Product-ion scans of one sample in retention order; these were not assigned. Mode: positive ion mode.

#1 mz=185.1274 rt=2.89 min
strong (>30%): 183.0887
medium (5-30%): 115.0552 142.0651 153.9593 148.9774 110.0725 183.0491 118.9367 132.9723 131.9650 172.0174 154.9560
weak (<5%): 96.9149 169.0711 176.9594 144.0800 182.0819 182.9729 142.0202

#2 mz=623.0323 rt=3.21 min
strong (>30%): 540.0071 623.0335 477.9890 558.0172
medium (5-30%): 393.9702 455.9858 475.9916 413.9754 415.9684 331.9507 541.0099 351.9591 457.9831 289.9433 373.9637 395.9680 333.9496 287.9442 290.9279 353.9552 478.9887
weak (<5%): 269.9391 125.9909 559.0255 329.9538 349.9629 493.9984 292.9267 309.9550 352.9467 291.9391 414.9658

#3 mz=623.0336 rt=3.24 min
strong (>30%): 540.0061 623.0330 477.9891 558.0179
medium (5-30%): 475.9918 393.9719 455.9847 415.9711 413.9767 541.0101 331.9539 351.9587 289.9432 353.9555 457.9854 290.9294 395.9629 287.9477
weak (<5%): 291.9355 478.9857 269.9364 559.0139 373.9642 416.9579 333.9515 311.9442 352.9445 539.8699 125.9920

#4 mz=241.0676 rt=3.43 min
strong (>30%): 172.0873 216.0757
medium (5-30%): 198.0690 170.0732 145.0744 130.0623 157.0545 200.0784 173.0966 173.0783 217.0889
weak (<5%): 185.0887 218.0874 199.0692 181.0335 156.0162 199.1027 198.9754 132.9625 138.0165 184.1281 103.0538 200.0495 215.0172 224.1136 135.1024 182.1458

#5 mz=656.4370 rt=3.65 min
strong (>30%): 228.1334 341.2182 199.1785 313.2184 227.1739 426.3053
medium (5-30%): 203.1402 454.2923 342.2266 171.1101 228.1745 267.2450 409.2849 239.1682 297.2028 522.3712 656.4310 229.1414 200.1784 295.2516 200.1322 296.2025 284.1839 298.1329 154.1485 173.0938 430.2731 154.1651 427.2541 428.3112 526.3306
weak (<5%): 204.1184 313.1430 381.2656 540.4048 151.0340

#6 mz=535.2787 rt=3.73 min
strong (>30%): 535.2805
medium (5-30%): 410.2628 148.0008 199.1493 217.1590 267.1521 126.0231 252.1869 213.1713 337.2372 411.2603 412.0126 354.1814 409.2130 460.2388 462.2410 157.1040 202.9504 207.1353 154.0775 373.2167 274.1082 147.9745 159.0935 242.2073 292.1062 201.1338 336.2440 409.2927 324.2513 530.1671

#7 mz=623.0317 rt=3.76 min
strong (>30%): 540.0056 623.0330 477.9900 558.0193
medium (5-30%): 475.9917 393.9716 455.9878 415.9740 413.9745 331.9544 541.0073 351.9589 289.9432 353.9544 373.9602 125.9917 457.9849 478.9832 290.9256 329.9597
weak (<5%): 333.9504 291.9353 395.9612 311.9483 269.9331 247.9343 245.9372 309.9498 476.9936

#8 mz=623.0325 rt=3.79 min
strong (>30%): 540.0059 623.0313 477.9879 558.0145
medium (5-30%): 393.9708 475.9936 455.9859 413.9758 415.9733 331.9521 541.0096 289.9424 351.9583 457.9855 287.9455 353.9533 559.0156 478.9855
weak (<5%): 373.9612 333.9508 247.9328 290.9283 125.9908 391.9695 291.9364 395.9684 309.9528 311.9496 204.9750 494.0052

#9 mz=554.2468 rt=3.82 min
strong (>30%): 554.2416 229.1548 199.1806 227.1746
medium (5-30%): 230.1523 500.2113 518.2372 536.2285 228.1775 200.1829 501.2054 148.0089 199.1287 552.2247 534.2280
weak (<5%): 328.2315 411.2268 215.1433 501.2493 227.1060 393.2396 197.0945 484.2179 537.2228 326.2429 155.0819 171.1834 502.2126 536.0767 215.1097 183.1435 221.1549 538.2111 237.0412 537.3046 519.2280

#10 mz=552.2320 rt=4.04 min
strong (>30%): 552.2288 534.2216 148.0029
medium (5-30%): 536.2344 411.2485 535.2229 398.3160 535.1956 536.2789 518.2684 518.2238 211.1499 478.2605 415.3079 399.2863 279.2141 516.1962 475.2877 227.1771 520.2350 538.2343 167.1208 429.2582 379.2925 381.2677 397.2877 200.0562 382.2946 445.2238 109.1052 183.1191
weak (<5%): 472.3293 396.2593 307.2180 133.9728 299.2467

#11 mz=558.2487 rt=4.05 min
strong (>30%): 558.2438
medium (5-30%): 522.2260 523.2305 540.2393 477.3066 242.0069 251.1654 159.1176
weak (<5%): 520.1909 476.3057 475.3104 556.2386 312.1924 147.0843 489.2811 478.3255 556.1921 320.2273 459.2962 211.1074 417.0715 183.1535 345.2636 157.1128 265.1756 537.2190

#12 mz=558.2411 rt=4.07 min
strong (>30%): 558.2480
medium (5-30%): 556.2482 555.2580 537.2247 522.2125 519.2263 555.2209 524.2354 538.2183 175.1103 537.1885 519.2075 540.2326 454.2026 227.1457 523.2140 550.2159 290.9536 524.1917 285.9539 423.2797 180.0377 241.0823 219.0884 556.0235 459.2975 475.3017 105.0661 534.2538

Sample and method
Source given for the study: animalia
Instrument: maXis
Preparation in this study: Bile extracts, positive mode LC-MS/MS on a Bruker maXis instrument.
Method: positive mode LC-MS/MS, maXis
Material: bile
Data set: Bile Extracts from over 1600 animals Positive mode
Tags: Bile Acids, Animals, Bile Salts
MassIVE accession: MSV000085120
